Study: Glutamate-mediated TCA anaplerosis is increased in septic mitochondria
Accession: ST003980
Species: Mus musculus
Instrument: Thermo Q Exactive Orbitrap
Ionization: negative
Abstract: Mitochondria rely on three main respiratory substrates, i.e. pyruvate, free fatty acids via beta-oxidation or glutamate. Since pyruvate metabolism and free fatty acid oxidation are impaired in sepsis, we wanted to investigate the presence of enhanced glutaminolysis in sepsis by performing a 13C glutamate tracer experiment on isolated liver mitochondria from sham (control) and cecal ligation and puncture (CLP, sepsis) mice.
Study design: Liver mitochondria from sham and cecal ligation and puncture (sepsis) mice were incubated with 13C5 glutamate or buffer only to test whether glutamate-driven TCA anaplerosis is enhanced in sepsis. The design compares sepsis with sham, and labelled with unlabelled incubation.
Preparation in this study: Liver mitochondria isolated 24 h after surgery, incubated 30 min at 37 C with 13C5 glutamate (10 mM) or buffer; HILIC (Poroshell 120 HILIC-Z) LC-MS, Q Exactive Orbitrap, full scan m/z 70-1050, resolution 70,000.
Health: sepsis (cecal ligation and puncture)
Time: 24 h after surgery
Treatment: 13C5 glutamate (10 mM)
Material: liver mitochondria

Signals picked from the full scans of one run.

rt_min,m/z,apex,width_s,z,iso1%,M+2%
27.63,142.124,6.1e5,23,-,-,-
27.63,201.150,3.7e5,9,-,-,-
27.64,210.151,4.8e6,5,-,-,-
27.64,249.151,7.3e5,8,1,16,-
27.64,430.258,2.5e5,6,-,-,-
27.65,735.528,8.6e5,4,1,41,8
27.65,531.268,7.7e5,6,1,27,-
27.65,128.108,4.6e5,8,-,-,-
27.65,757.509,3.2e5,6,1,41,-
27.65,368.260,2.6e5,6,-,-,-
27.65,279.209,2.3e5,7,-,-,-
27.66,449.265,4.2e6,6,1,23,3
27.66,297.219,3.8e5,6,-,-,-
27.66,407.199,3.7e5,9,1,32,-
27.66,272.188,3.0e5,6,-,-,-
27.67,219.125,4.5e5,9,-,-,-
27.67,245.188,3.4e5,9,-,-,-
27.68,295.204,5.8e5,10,1,23,-
27.69,239.127,3.7e6,6,1,13,-
27.69,321.131,9.8e5,6,1,14,-
27.69,143.072,2.9e5,9,-,-,-
27.69,367.274,2.1e5,4,-,-,-
27.70,263.166,5.3e5,6,1,20,-
27.71,282.209,4.4e6,22,-,-,-
27.71,169.087,1.3e6,8,1,9,-
27.71,141.092,7.4e5,11,-,-,-
27.71,242.141,4.1e5,9,1,17,-
27.72,547.330,6.9e5,6,1,36,-
27.73,210.151,5.1e6,5,-,-,-
27.73,381.193,2.0e6,5,1,21,-
27.73,283.212,7.0e5,20,-,-,-
27.73,211.135,4.4e5,72,-,-,-
27.74,321.172,6.3e5,5,1,20,-
27.75,408.311,1.1e6,7,1,25,-
27.76,490.315,3.2e5,7,1,24,-
27.77,278.177,1.0e6,5,1,16,-
27.77,197.098,5.3e5,9,1,17,-
27.77,447.272,4.4e5,95,-,-,-
27.78,514.287,2.5e6,5,1,27,4
27.78,241.182,3.5e5,9,1,18,-
